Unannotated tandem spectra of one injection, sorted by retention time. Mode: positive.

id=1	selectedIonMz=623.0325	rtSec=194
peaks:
125.9948 4
269.9380 4
287.9481 4
289.9431 8
290.9282 4
291.9377 3
329.9584 4
331.9541 12
333.9488 3
349.9653 4
351.9603 8
353.9559 5
373.9661 4
391.9746 4
393.9708 22
395.9642 4
413.9764 15
415.9728 14
455.9871 20
457.9800 7
475.9936 22
477.9892 38
478.9880 5
540.0052 100
541.0087 11
558.0163 32
623.0327 90

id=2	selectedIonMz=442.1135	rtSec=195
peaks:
116.0732 4
120.0836 7
124.0432 4
130.0696 5
165.0999 6
165.1159 5
169.1380 4
183.1181 5
185.1665 12
187.1418 4
199.1735 5
201.0670 5
211.1444 11
213.0949 4
213.1590 8
251.1346 5
258.0769 4
266.0803 5
267.0898 7
268.0948 62
269.1026 12
277.0504 4
305.0451 6
321.0490 5
331.0611 4
333.0437 4
349.0719 6
351.0483 37
351.1177 4
359.0482 7
369.0598 31
370.0551 9
377.0638 59
378.0699 7
395.0746 100
396.0819 23

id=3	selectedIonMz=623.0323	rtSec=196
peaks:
269.9366 4
287.9476 5
289.9418 7
290.9276 4
291.9408 5
329.9588 4
331.9535 10
333.9487 4
351.9584 9
353.9564 5
373.9638 5
393.9695 23
395.9651 5
413.9750 15
415.9711 15
455.9867 19
457.9851 7
475.9934 22
477.9893 41
478.9866 5
540.0064 98
541.0090 13
558.0164 34
559.0197 5
623.0323 100

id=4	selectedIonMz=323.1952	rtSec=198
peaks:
98.0654 8
100.1158 5
104.1111 5
109.0703 5
112.0943 4
114.1055 5
114.1310 21
128.1474 100
132.0786 5
136.0781 4
137.0594 5
144.0687 21
146.0645 5
148.0943 4
152.0807 4
159.1237 7
166.0447 5
166.0969 4
173.0969 4
174.0948 17
175.1051 5
176.0537 5
185.1682 4
189.0566 7
189.1268 4
202.0866 8
203.0694 4
217.0488 5
220.0931 10
222.1572 4
244.0900 5
244.1379 4
247.1196 7
256.1317 5
294.0941 5
303.1680 4

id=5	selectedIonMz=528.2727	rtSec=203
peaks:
126.0295 4
127.0368 30
171.0244 2
184.0918 70
185.0995 100
186.1058 35
187.1087 6
228.0831 5
229.0892 3
230.0982 5
263.1628 2
425.2103 3
466.2727 2
484.2837 40
485.2881 12
486.2879 4
528.2722 6

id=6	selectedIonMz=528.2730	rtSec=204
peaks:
126.0292 3
127.0360 24
128.0392 2
184.0923 67
185.0995 100
186.1062 36
187.0979 5
228.0806 3
229.0887 4
230.0957 3
407.1981 3
466.2696 3
484.2828 30
485.2844 8
528.2742 4

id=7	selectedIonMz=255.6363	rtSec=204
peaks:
95.0580 6
95.0914 7
99.0511 5
100.0286 4
102.0954 5
119.0581 4
121.1051 4
126.0299 7
127.0367 100
128.0427 6
129.0327 5
139.0439 4
143.0899 7
145.0527 4
145.1019 6
157.0793 4
159.0731 4
170.0797 6
171.1132 6
172.0781 6
184.0756 7
185.1009 18
186.1073 85
187.1110 11
188.0993 4
191.1450 4
199.1521 4
201.0437 4
202.1069 6
207.0444 4
209.0524 4
217.1555 4
230.0972 30
231.0959 6
240.1418 6
245.1544 6

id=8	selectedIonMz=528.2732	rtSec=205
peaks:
126.0280 3
127.0361 19
184.0917 40
185.0995 100
186.1059 24
187.0979 4
228.0823 3
283.1885 2
407.2000 5
466.2714 2
484.2835 34
485.2848 8
486.2762 3
528.2723 3

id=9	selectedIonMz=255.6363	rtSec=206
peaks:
100.0279 9
105.0732 8
109.0723 8
119.0537 6
119.0915 7
123.0880 7
125.1249 5
127.0357 89
128.0390 8
129.0321 10
133.1023 5
139.0425 11
139.0781 4
143.0341 6
149.1017 4
149.1353 4
151.0805 7
161.1010 6
165.0964 7
167.0905 6
170.0790 5
171.0201 7
175.0764 6
185.1001 18
186.1079 100
187.1119 12
188.1016 12
201.1669 5
202.1104 6
206.0607 4
215.1346 4
219.1707 5
221.1591 5
230.0918 33
235.1700 5
245.1534 10

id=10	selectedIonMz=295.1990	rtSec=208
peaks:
107.0913 6
118.1306 6
119.0551 5
128.0712 5
128.1095 4
133.0691 4
142.0811 6
145.0326 4
145.0694 4
147.1189 6
149.0222 5
159.0567 5
159.0822 4
159.1190 7
160.0777 5
161.0687 4
162.0621 6
167.0737 4
175.0854 4
175.1131 6
179.0620 5
181.0622 4
188.0696 5
190.1551 4
197.1323 4
210.1667 4
215.0455 7
227.0576 5
229.0761 4
232.0458 4
248.1245 4
275.0968 4
288.0451 4
293.0814 4
293.1264 4
295.1994 100

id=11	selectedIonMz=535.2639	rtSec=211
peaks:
149.0851 5
156.0736 5
159.1148 6
173.0986 5
173.1436 4
175.1504 6
189.1271 12
191.0788 4
198.1304 5
203.1451 8
209.1342 6
221.1207 7
233.1157 5
249.1476 7
252.0747 4
253.1509 5
259.0934 5
261.0926 4
262.0503 4
267.1283 5
281.1711 6
285.2030 10
291.1581 7
304.0805 4
315.1119 5
317.1869 5
351.1892 5
357.2105 12
358.1972 8
385.2054 9
386.2061 14
403.2215 100
404.2132 41
405.2250 8
429.1708 5
533.3314 8

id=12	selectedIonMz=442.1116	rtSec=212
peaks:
133.1068 8
136.0741 7
173.0562 7
185.1241 8
185.1412 7
185.1635 10
195.1171 7
197.1347 9
201.1289 8
207.1124 10
213.1279 9
234.1177 8
243.1794 8
248.0699 8
253.0617 8
266.0817 9
271.1258 7
282.0814 11
284.0585 9
285.1863 8
309.1128 8
317.0928 11
325.1258 9
333.0803 8
351.0441 9
352.0383 12
352.1166 7
359.0516 15
369.0665 34
370.0575 13
377.0655 100
378.0699 33
395.0805 30
396.0988 21
407.0635 11
424.0906 11

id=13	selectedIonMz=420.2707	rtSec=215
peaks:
107.0914 3
115.0909 17
119.0877 3
133.1045 7
143.0840 36
144.0880 4
162.0551 3
165.0604 3
183.0677 4
183.1494 55
184.1525 6
196.1452 3
197.1347 4
199.1444 5
200.1427 6
211.1461 80
212.1484 11
214.1207 8
214.1561 9
215.1367 6
228.1356 23
229.1455 5
232.1672 4
268.1667 3
268.2053 6
269.1574 3
284.1937 5
295.2198 3
296.1972 100
297.1985 10
299.2086 5
300.2164 3
349.2119 3
366.2187 3
367.2235 4
381.2476 32

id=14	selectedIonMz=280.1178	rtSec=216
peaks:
105.0777 3
108.0902 4
111.0367 3
123.0851 7
125.0647 3
125.1023 4
131.0952 3
137.0988 3
141.0545 3
142.1019 3
149.0293 3
151.0410 5
153.0700 3
155.0485 3
166.0538 3
166.1705 3
175.0430 3
178.0524 100
179.0542 9
180.0589 3
187.0645 4
192.0647 53
193.0716 7
203.0599 5
205.0775 3
209.0987 3
212.0618 4
214.0443 3
215.0652 3
215.0995 3
223.0965 4
234.1142 26
235.1110 4
254.0927 3
261.1115 3
278.1529 3

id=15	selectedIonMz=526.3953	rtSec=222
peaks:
118.1271 8
197.1667 3
199.1815 19
215.1765 100
216.1809 11
227.1770 13
312.2286 3

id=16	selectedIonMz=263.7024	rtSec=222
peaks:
100.1157 4
115.0868 4
116.0558 3
118.1280 22
121.0728 4
123.1276 3
127.0366 6
128.1119 3
129.1121 5
138.0674 6
141.1102 3
149.0992 6
161.0015 4
161.0966 4
164.1043 5
165.1078 3
171.1517 8
177.0590 3
178.0437 3
185.1444 4
186.0906 3
197.1648 7
199.1833 53
200.1488 3
200.1852 11
201.1318 4
203.1407 3
205.0573 5
210.1457 4
211.1483 6
215.1757 100
216.1795 14
217.1581 8
227.1744 24
243.0840 3
243.1030 4

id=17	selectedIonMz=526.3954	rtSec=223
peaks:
118.1268 14
128.1113 2
197.1653 4
199.1824 26
215.1764 100
216.1792 12
227.1771 17
312.2326 3

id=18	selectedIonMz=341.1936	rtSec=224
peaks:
105.0799 10
110.1127 9
125.0450 6
127.0490 11
131.0889 7
145.1073 7
153.0141 7
158.1133 6
163.0767 5
165.0225 12
165.1194 6
173.0920 6
174.0189 6
178.0537 5
183.1229 6
185.1304 7
186.0979 8
186.1189 6
187.0804 7
198.0612 6
212.1054 10
235.0293 6
237.0658 6
238.0661 9
258.1172 9
264.0826 5
266.0851 24
267.1074 6
282.0580 7
284.0904 6
304.1887 12
314.1035 6
323.1236 6
323.1864 11
339.1564 5
341.1911 100

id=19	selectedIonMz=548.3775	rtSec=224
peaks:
109.0741 7
111.0918 7
117.0763 6
147.0850 8
163.1138 7
167.0719 8
173.1384 12
181.1299 6
187.1431 9
191.1188 6
191.1483 7
197.1360 8
201.0508 6
207.0646 6
210.0904 6
214.1373 7
215.1336 6
217.1312 6
219.1133 6
234.1227 7
237.1541 7
248.1758 6
289.1456 6
296.1993 6
363.0902 6
401.2349 11
413.0652 6
436.2398 6
456.0968 6
503.1158 6
513.2365 7
526.1083 7
531.3093 7
545.2498 12
546.2994 9
548.3784 100

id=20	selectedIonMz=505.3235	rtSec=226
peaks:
157.1372 23
163.1116 7
183.1519 36
184.1551 6
185.1297 32
197.1293 6
211.1455 64
212.1466 10
214.1206 25
214.1536 11
215.1166 7
215.1407 14
217.1270 7
217.1576 6
242.1508 71
243.1532 9
247.1330 6
249.1466 7
268.2075 6
282.1775 7
285.1548 7
285.1924 26
296.1955 100
297.2003 15
299.1725 15
299.2089 10
313.1870 57
314.1915 14
315.1882 7
327.2038 14
367.2293 8
370.2392 9
381.2482 28
382.2567 10
398.2387 13
503.2912 9

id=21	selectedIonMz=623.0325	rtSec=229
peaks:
125.9961 4
245.9372 3
269.9380 4
287.9462 5
289.9434 7
291.9392 4
323.1825 8
331.9537 12
333.9497 5
351.9603 8
353.9566 5
373.9621 4
393.9695 25
395.9661 4
413.9755 14
415.9711 14
455.9873 20
457.9835 8
475.9922 25
477.9877 39
478.9883 4
540.0058 100
541.0074 12
558.0155 35
559.0218 4
560.3421 5
623.0327 100

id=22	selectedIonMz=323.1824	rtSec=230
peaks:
105.0741 7
110.0773 5
119.0920 8
120.0836 5
127.0377 4
131.0885 6
136.0754 4
145.1039 10
147.1173 5
149.0591 6
154.0859 6
155.0862 6
157.1027 5
162.0975 4
177.0877 4
178.1313 5
183.1527 5
187.0596 5
189.1244 5
197.1315 5
204.1113 5
209.0727 5
217.1922 4
218.0381 7
219.0382 6
227.0587 5
231.1369 5
235.1230 5
242.0470 4
255.0217 4
265.0689 4
284.1198 4
302.0785 4
302.0992 4
305.1690 8
323.1825 100

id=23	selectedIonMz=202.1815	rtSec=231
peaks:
105.0745 7
107.0892 7
116.0492 5
117.9353 6
121.0320 6
122.9837 7
124.0703 5
130.0766 7
132.0912 5
142.0320 6
143.0842 5
144.0475 10
156.1771 100
157.1055 5
157.1814 25
158.1826 7
159.1174 5
161.0204 7
171.1136 6
173.0827 8
177.9935 6

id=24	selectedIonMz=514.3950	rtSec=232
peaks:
143.0838 2
157.1363 25
158.1408 3
171.1156 4
183.1508 42
184.1548 7
185.1308 35
185.1662 7
186.1325 5
197.1272 4
199.1443 2
211.1452 72
212.1488 11
213.1609 14
214.1218 3
214.1568 10
215.1421 8
228.1344 14
229.1376 3
242.1505 100
243.1531 17
244.1557 3
268.1995 3
284.1966 7
296.1970 86
297.1992 20
298.2015 3
299.2083 22
300.2091 5
313.1880 6
327.2015 46
328.2043 9
381.2487 20
382.2574 5
412.2533 5
509.3098 3

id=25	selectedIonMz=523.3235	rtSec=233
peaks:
157.1355 25
185.0992 25
185.1299 28
186.1088 16
187.1475 8
189.1324 5
197.1350 6
211.1455 10
214.1531 6
215.1800 5
228.1365 24
230.0975 20
233.1187 5
238.1494 5
242.1485 100
243.1530 13
254.1464 5
270.1852 5
296.1959 18
297.2047 5
299.2059 17
309.1855 5
311.2206 5
313.1881 12
327.2010 92
328.2043 7
381.2497 12
412.2530 11
413.2610 6
459.3017 7
460.3192 5
480.3246 9
485.2815 7
503.2948 9
521.2237 9
521.2896 6

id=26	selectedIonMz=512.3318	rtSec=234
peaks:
118.1265 3
157.1374 17
158.1395 3
171.1153 8
183.1497 27
185.1304 33
185.1705 4
186.1327 3
200.1397 3
211.1448 54
212.1495 8
213.1631 10
214.1207 6
214.1575 8
215.1406 8
228.1351 15
229.1376 3
242.1505 93
243.1544 14
284.1948 9
296.1965 100
297.2003 20
299.1705 5
299.2074 28
300.2099 5
313.1858 15
327.2011 79
328.2067 12
341.2236 3
353.2494 3
381.2485 31
382.2491 5
384.2628 3
412.2548 10
509.3089 9
510.3177 3

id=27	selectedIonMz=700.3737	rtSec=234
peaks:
100.1185 48
142.0882 12
146.0657 6
199.1541 5
203.1267 7
214.0897 14
232.0813 5
242.0853 6
247.1777 22
248.1834 8
256.1349 5
261.1281 16
275.1768 74
276.1779 23
279.1697 18
295.1109 23
297.1121 5
321.1672 5
327.1750 7
339.0916 6
358.2155 14
387.1379 5
394.2139 5
408.1846 11
409.1966 7
422.2117 100
423.2144 24
424.2089 10
426.2136 5
471.2809 9
472.2952 6
510.2889 7
535.2977 29
536.3137 17
607.3503 6
636.3676 5

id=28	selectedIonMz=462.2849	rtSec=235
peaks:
95.0579 2
107.0911 3
120.0843 2
130.0478 2
135.1266 2
138.0560 2
145.1016 2
173.1367 2
175.1097 3
176.1025 2
177.0963 2
177.1247 2
183.1182 3
185.1344 3
189.1250 2
193.1263 2
201.1313 2
203.1430 2
211.1385 2
212.1461 2
213.1230 4
221.0756 2
227.1378 2
249.1436 2
251.1718 2
255.1744 2
265.1413 2
272.1538 2
274.1562 2
276.1237 2
296.0318 2
319.2030 3
324.2300 2
400.2510 2
443.2441 2
462.2856 100

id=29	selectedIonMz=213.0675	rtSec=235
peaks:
106.0744 5
121.1121 5
123.0213 5
126.0575 4
140.0470 5
149.0144 5
155.0810 5
156.0504 5
158.0672 5
167.0839 4
171.0306 8
176.0209 6
177.1149 4
181.0738 8
182.0888 19
183.0826 6
183.1145 5
185.0439 5
185.0724 100
186.0536 25
187.0614 6
194.0804 9
213.0702 46

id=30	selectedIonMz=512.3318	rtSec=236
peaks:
116.0767 8
157.1387 12
163.1524 8
175.1550 8
183.0862 7
183.1505 31
184.1530 8
185.1320 17
211.1466 63
212.1456 10
213.1608 14
215.1391 9
215.1759 8
219.0651 7
223.1554 8
228.1349 43
229.1551 8
242.1489 43
272.1206 9
279.1268 8
284.1930 12
291.1191 9
291.1668 7
296.1970 100
297.2064 13
299.2021 16
300.1995 9
313.1950 12
327.2018 97
328.2014 23
381.2431 24
398.2465 10
412.2507 22
438.7506 7
497.3103 11
509.3037 15

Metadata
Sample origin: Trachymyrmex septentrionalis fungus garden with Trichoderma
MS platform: impact
Study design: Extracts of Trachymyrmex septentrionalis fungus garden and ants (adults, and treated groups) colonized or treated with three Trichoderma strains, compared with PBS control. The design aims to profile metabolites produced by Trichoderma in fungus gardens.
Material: fungus garden
Extract: dichloromethane-methanol 2:1
Treatment: Trichoderma sp. JKS1921
Title: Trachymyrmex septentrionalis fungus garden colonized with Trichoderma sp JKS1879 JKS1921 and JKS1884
